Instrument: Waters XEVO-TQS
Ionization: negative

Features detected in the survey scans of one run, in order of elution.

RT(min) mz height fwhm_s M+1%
9.35 154.414 9.5e5 26 -
9.35 366.763 8.8e5 24 -
9.40 226.886 1.6e6 29 -
9.40 266.961 1.1e6 32 -
9.40 241.354 9.6e5 21 -
9.40 135.079 9.4e5 32 -
9.40 289.048 9.1e5 16 -
9.44 632.348 9.3e5 16 -
9.44 632.220 9.1e5 11 -
9.49 119.329 1.3e6 34 -
9.53 479.363 1.6e6 16 -
9.53 248.780 1.5e6 37 -
9.53 227.078 1.2e6 58 -
9.53 293.465 1.1e6 29 -
9.53 134.887 9.2e5 26 -
9.53 152.173 8.6e5 16 -
9.57 76.817 1.7e6 21 -
9.57 264.593 1.6e6 18 -
9.57 632.412 1.1e6 18 -
9.57 284.310 8.1e5 21 -
9.57 117.281 7.9e5 26 -
9.62 265.425 1.7e6 37 -
9.62 293.209 1.6e6 124 -
9.62 293.081 1.3e6 18 -
9.62 199.229 1.1e6 34 -
9.62 154.478 1.1e6 40 -
9.62 632.476 9.0e5 21 -
9.66 325.281 1.4e6 34 -
9.66 250.957 1.2e6 16 -
9.66 196.540 1.1e6 34 -
9.71 249.100 1.4e6 45 -
9.75 248.908 1.7e6 47 -
9.75 292.697 1.3e6 32 -
9.79 293.017 1.8e6 58 -
9.79 498.567 1.0e6 26 -
9.84 248.588 1.6e6 34 -
9.84 266.769 1.4e6 66 -
9.84 309.341 1.2e6 16 -
9.84 248.652 1.1e6 40 -
9.84 421.047 9.8e5 18 -
9.84 216.707 7.9e5 24 -
9.88 269.266 1.7e6 47 -
9.88 140.713 1.5e6 45 -
9.88 293.337 1.4e6 26 -
9.88 116.512 1.3e6 47 -
9.88 76.497 1.3e6 50 -
9.88 136.872 1.2e6 84 -
9.88 115.232 1.1e6 26 -
9.88 185.016 1.0e6 47 -
9.88 111.134 9.1e5 29 -
9.93 248.524 1.5e6 21 -
9.97 180.407 1.8e6 53 -
9.97 141.289 1.5e6 29 -
9.97 76.753 1.4e6 76 -
9.97 266.449 9.2e5 18 -
9.97 134.055 7.5e5 24 -
10.01 256.398 1.7e6 40 -
10.01 93.016 1.7e6 26 -
10.01 254.542 1.7e6 50 -
10.01 135.911 1.3e6 26 -
10.01 249.164 1.3e6 24 -
10.01 77.009 1.2e6 71 -
10.01 451.774 1.2e6 47 -
10.06 227.142 1.4e6 40 -
10.06 241.226 1.3e6 42 -
10.06 311.133 7.9e5 21 -
10.10 136.040 1.8e6 16 -
10.10 479.299 1.7e6 24 -
10.10 135.591 1.5e6 34 -
10.10 479.683 1.5e6 26 -
10.10 293.401 1.4e6 63 -
10.10 280.917 1.2e6 34 -
10.10 283.798 1.0e6 18 -
10.15 292.825 1.5e6 50 -
10.15 274.708 1.5e6 42 -
10.15 499.207 1.3e6 13 -
10.19 292.889 1.7e6 79 -
10.19 268.946 1.5e6 21 -
10.19 249.036 1.4e6 45 -
10.19 451.838 1.4e6 42 -
10.19 137.000 1.0e6 21 -
10.19 169.011 9.8e5 26 -
10.19 172.404 9.5e5 21 -
10.19 253.133 8.6e5 26 -
10.23 184.760 1.7e6 29 -
10.23 479.491 1.5e6 37 -
10.23 154.670 1.3e6 29 -
10.23 209.152 1.2e6 34 -
10.23 135.015 1.1e6 18 -
10.23 267.346 1.1e6 40 -
10.23 241.034 1.0e6 40 -
10.23 451.902 1.0e6 40 -
10.28 135.847 1.6e6 66 -
10.28 195.004 1.3e6 24 -
10.28 422.136 1.2e6 29 -
10.32 293.145 1.5e6 79 -
10.32 292.761 1.1e6 24 -
10.32 421.304 9.4e5 26 -
10.36 269.330 1.7e6 58 -
10.36 498.695 1.6e6 53 -
10.36 499.143 1.6e6 32 -
10.36 479.619 1.3e6 32 -
10.36 420.919 9.7e5 21 -
10.41 576.468 1.2e6 45 -
10.41 135.911 1.1e6 18 -
10.41 152.173 9.9e5 26 -
10.45 324.833 1.8e6 50 -
10.45 268.818 1.5e6 26 -
10.45 479.363 1.4e6 40 -
10.45 240.842 1.3e6 13 -
10.45 284.502 1.3e6 37 -
10.45 266.513 1.2e6 24 -
10.45 274.964 1.1e6 40 -
10.45 248.716 1.1e6 45 -
10.45 281.045 9.9e5 24 -
10.50 180.471 1.7e6 45 -
10.50 184.952 1.5e6 71 -
10.50 267.282 1.4e6 124 -
10.50 324.641 1.3e6 26 -
10.50 136.616 1.0e6 16 -
10.50 632.348 8.6e5 34 -
10.54 77.073 1.6e6 50 -
10.54 151.469 1.4e6 69 -
10.54 366.635 1.2e6 21 -
10.54 479.555 1.1e6 21 -
10.54 277.140 1.0e6 16 -
10.54 420.791 9.7e5 24 -
10.54 76.945 9.4e5 16 -
10.58 367.275 1.8e6 24 -
10.58 140.521 1.5e6 21 -
10.58 172.596 1.3e6 24 -
10.58 241.354 1.2e6 50 -
10.58 339.237 1.2e6 34 -
10.58 632.412 1.2e6 29 -
10.63 136.040 1.7e6 18 -
10.63 421.944 1.6e6 18 -
10.63 240.778 1.3e6 26 -
10.63 274.644 1.2e6 21 -
10.63 226.950 1.1e6 37 -
10.63 690.851 1.0e6 21 -
10.67 293.017 1.6e6 42 -
10.67 324.705 1.2e6 24 -
10.67 309.085 1.2e6 45 -
10.67 95.320 1.1e6 16 -
10.72 451.966 1.7e6 45 -
10.72 136.936 1.7e6 76 -
10.72 173.172 1.7e6 21 -
10.72 248.524 1.3e6 18 -
10.76 451.710 1.7e6 82 -
10.76 171.060 1.5e6 32 -
10.76 452.158 1.4e6 63 -
10.76 118.689 1.4e6 21 -
10.76 216.835 1.3e6 24 -
10.76 227.462 9.4e5 21 -
10.80 136.680 1.7e6 42 -
10.80 422.264 1.4e6 16 -
10.80 352.808 1.2e6 16 -
10.80 253.005 1.1e6 24 -
10.85 422.008 1.4e6 58 -
10.85 226.758 1.3e6 24 -
10.85 137.064 1.2e6 24 -
10.85 76.625 1.2e6 24 -
10.85 137.000 1.2e6 37 -
10.85 77.137 1.1e6 34 -
10.85 284.502 1.1e6 18 -
10.89 498.247 1.7e6 32 -
10.89 498.951 1.6e6 21 -
10.89 227.078 1.4e6 21 -
10.89 135.911 1.2e6 58 -
10.89 422.072 1.2e6 34 -
10.89 367.147 9.3e5 34 -
10.89 227.206 9.2e5 24 -
10.94 292.953 1.7e6 24 -
10.94 366.827 1.4e6 24 -
10.94 269.266 1.3e6 21 -
10.94 123.939 1.1e6 32 -
10.94 311.133 1.0e6 21 -
10.98 479.427 1.7e6 134 -
10.98 136.168 1.7e6 21 -
10.98 173.108 1.6e6 47 -
10.98 632.156 1.6e6 32 -
10.98 76.817 1.5e6 16 -
10.98 226.886 1.4e6 24 -
11.02 269.138 1.7e6 45 -
11.02 421.880 1.5e6 26 -
11.02 152.173 1.5e6 24 -
11.02 325.281 1.4e6 47 -
11.02 115.232 1.3e6 71 -
11.02 338.853 1.0e6 13 -
11.02 249.100 9.6e5 21 -
11.02 135.591 8.4e5 21 -
11.07 248.716 1.7e6 47 -
11.07 93.272 1.6e6 55 -
11.07 240.970 1.4e6 103 -
11.07 197.116 1.4e6 24 -
11.07 248.652 1.2e6 53 -
11.07 421.944 9.8e5 21 -
11.07 325.217 9.5e5 21 -
11.11 367.083 1.7e6 13 -
11.11 283.798 1.6e6 47 -
11.11 576.404 1.4e6 63 -
11.11 133.927 1.4e6 21 -
11.11 281.109 1.2e6 18 -
11.16 248.780 1.6e6 82 -
11.20 134.183 1.5e6 29 -
11.20 118.753 1.4e6 55 -
11.20 92.695 1.2e6 21 -
11.20 196.924 1.2e6 16 -
11.20 632.540 1.1e6 21 -
11.24 275.156 1.8e6 21 -
11.24 249.036 1.6e6 37 -
11.24 92.759 1.5e6 34 -
11.24 293.337 1.4e6 40 -
11.24 267.346 1.2e6 37 -
11.24 253.069 1.1e6 26 -
11.24 197.244 9.6e5 32 -
11.29 227.014 1.8e6 42 -
11.29 61.451 1.2e6 37 -
11.29 249.292 1.1e6 18 -
11.29 116.512 1.1e6 24 -
11.29 423.352 1.1e6 26 -
11.29 155.054 9.9e5 24 -
11.33 227.270 1.6e6 29 -
11.33 116.769 1.2e6 42 -
11.33 123.875 1.1e6 29 -
11.33 576.148 1.1e6 18 -
11.37 268.946 1.8e6 84 -
11.37 266.641 1.8e6 84 -
11.37 226.886 1.3e6 21 -
11.37 240.778 1.3e6 40 -
11.37 227.398 1.2e6 34 -
11.42 284.438 1.7e6 47 -
11.42 154.926 1.4e6 16 -
11.42 293.209 1.0e6 29 -
11.42 425.208 1.0e6 13 -
11.42 138.024 1.0e6 18 -
11.42 311.198 9.6e5 21 -
11.42 576.660 9.4e5 24 -
11.46 451.966 1.6e6 32 -
11.46 480.003 1.2e6 37 -
11.51 198.845 1.0e6 13 -
11.55 265.425 1.2e6 53 -
11.55 241.098 1.1e6 24 -
11.55 248.588 1.1e6 24 -
11.55 293.273 1.1e6 34 -
11.55 232.007 1.0e6 34 -
11.59 249.164 1.6e6 24 -
11.59 292.889 1.2e6 24 -
11.59 118.753 1.2e6 34 -
11.59 180.471 1.1e6 40 -
11.64 241.034 1.7e6 26 -
11.64 268.882 1.5e6 26 -
11.68 248.652 1.5e6 45 -
11.68 423.032 1.2e6 26 -
11.73 123.747 1.5e6 18 -
11.73 172.660 1.5e6 37 -
11.73 633.436 1.4e6 16 -
11.73 170.996 1.2e6 47 -
11.73 161.136 1.2e6 21 -
11.73 116.512 1.1e6 18 -
11.73 147.115 9.5e5 24 -
11.73 199.165 9.2e5 24 -
11.77 267.154 1.7e6 74 -
11.77 227.142 1.3e6 55 -
11.77 254.542 1.3e6 18 -
11.77 156.655 1.2e6 37 -
11.77 366.955 1.2e6 21 -
11.77 268.690 9.3e5 32 -
11.81 200.701 1.2e6 26 -
11.81 125.860 1.1e6 16 -
11.81 157.103 1.1e6 18 -
11.81 452.926 1.1e6 26 -
11.86 170.804 1.1e6 11 -
11.90 174.901 1.7e6 34 -
11.90 266.641 1.7e6 32 -
11.90 172.532 1.5e6 87 -
11.90 93.272 1.5e6 34 -
11.90 157.167 1.3e6 24 -
11.95 264.721 1.8e6 53 -
11.95 264.785 1.7e6 29 -
11.95 135.847 1.5e6 61 -
11.99 137.192 1.5e6 16 -
11.99 264.657 1.3e6 26 -
11.99 156.719 1.1e6 24 -
12.03 266.577 1.8e6 13 -
12.03 180.919 1.7e6 34 -
12.03 283.862 1.5e6 26 -
12.03 240.842 1.4e6 79 -
12.03 274.964 1.3e6 29 -
12.03 265.361 1.2e6 16 -
12.03 275.028 1.1e6 21 -
12.08 152.237 1.6e6 63 -
12.08 89.238 1.4e6 26 -
12.08 161.008 1.4e6 45 -
12.12 231.879 1.7e6 26 -
12.12 152.301 1.6e6 61 -
12.12 231.815 1.6e6 55 -
12.12 157.231 1.4e6 45 -
12.12 170.548 1.3e6 29 -
12.12 248.780 1.1e6 18 -
12.12 168.947 1.0e6 16 -
12.17 156.847 1.7e6 58 -
12.17 146.859 1.7e6 16 -
12.17 264.593 1.6e6 21 -
12.17 248.972 1.2e6 50 -
12.21 201.150 1.8e6 90 -
12.21 119.073 1.7e6 24 -
12.21 451.710 1.7e6 47 -
12.21 422.200 1.6e6 18 -
12.21 217.731 1.6e6 32 -
12.21 123.811 1.4e6 18 -
12.21 92.695 1.2e6 53 -
12.21 268.626 1.0e6 29 -
12.21 175.221 1.0e6 29 -
12.25 269.010 1.6e6 61 -
12.25 125.924 1.4e6 24 -
12.25 151.533 1.1e6 42 -
12.30 256.526 1.8e6 21 -
12.30 157.103 1.6e6 29 -
12.30 136.936 1.6e6 16 -
12.30 136.040 1.3e6 24 -
12.30 92.631 1.1e6 18 -
12.34 248.716 1.6e6 40 -
12.34 366.955 1.6e6 26 -
12.34 217.667 1.3e6 26 -
12.34 451.774 1.2e6 32 -
12.34 269.394 9.5e5 24 -
12.38 136.808 1.6e6 42 -
12.38 168.755 1.5e6 37 -
12.38 252.813 1.1e6 24 -
12.43 135.719 1.7e6 63 -
12.43 170.996 1.5e6 55 -
12.43 170.676 1.3e6 37 -
12.43 576.404 1.1e6 16 -
12.43 158.703 1.1e6 16 -
12.43 92.567 9.9e5 42 -
12.47 264.977 1.8e6 55 -
12.47 170.804 1.7e6 26 -
12.47 156.975 1.7e6 97 -
12.47 156.911 1.4e6 74 -
12.47 151.597 1.3e6 66 -
12.47 169.011 1.3e6 34 -
12.52 170.740 1.6e6 29 -
12.52 282.582 1.5e6 21 -
12.56 136.744 1.8e6 55 -
12.56 137.000 1.6e6 37 -
12.56 269.330 1.4e6 21 -
12.56 136.616 1.4e6 29 -
12.56 138.088 1.3e6 47 -
12.56 126.052 1.3e6 16 -
12.56 135.911 1.2e6 16 -
12.56 136.232 1.2e6 29 -
12.56 632.476 1.1e6 26 -
12.56 311.070 9.0e5 16 -
12.60 175.029 1.8e6 37 -
12.60 217.859 1.6e6 34 -
12.60 136.104 1.6e6 24 -
12.60 125.668 1.3e6 18 -
12.65 170.612 1.7e6 24 -
12.65 168.947 1.4e6 32 -
12.65 119.137 1.4e6 24 -
12.65 281.301 1.2e6 21 -
12.65 248.588 1.2e6 29 -
12.65 135.015 1.0e6 24 -
12.65 95.128 8.9e5 29 -
12.69 269.202 1.7e6 24 -
12.69 227.078 1.6e6 82 -
12.69 136.488 1.6e6 21 -
12.69 283.734 1.5e6 34 -
12.69 174.645 1.4e6 13 -
12.69 232.839 1.4e6 53 -
12.69 632.028 1.2e6 18 -
12.74 114.464 1.7e6 148 -
12.74 156.783 1.5e6 32 -
12.74 88.790 1.3e6 69 -
12.74 266.641 1.2e6 47 -
12.74 134.951 1.0e6 13 -
12.74 117.217 9.4e5 16 -
12.78 158.639 1.6e6 61 -
12.78 265.361 1.4e6 34 -
12.78 240.906 1.1e6 42 -
12.82 160.880 1.6e6 18 -
12.82 264.849 1.5e6 47 -
12.82 293.145 1.5e6 32 -
12.82 169.139 1.2e6 32 -
12.87 283.990 1.6e6 42 -
12.87 92.631 1.5e6 16 -
12.87 264.657 1.4e6 18 -
12.91 151.725 1.8e6 134 -
12.91 226.950 1.4e6 24 -
12.91 168.883 1.4e6 55 -
12.91 170.676 1.3e6 18 -
12.91 421.880 1.2e6 18 -
12.91 256.590 1.1e6 37 -
12.91 232.519 1.1e6 21 -
12.96 498.439 1.7e6 124 -
12.96 174.837 1.7e6 47 -
12.96 89.174 1.7e6 18 -
12.96 175.029 1.4e6 29 -
12.96 241.290 1.2e6 21 -
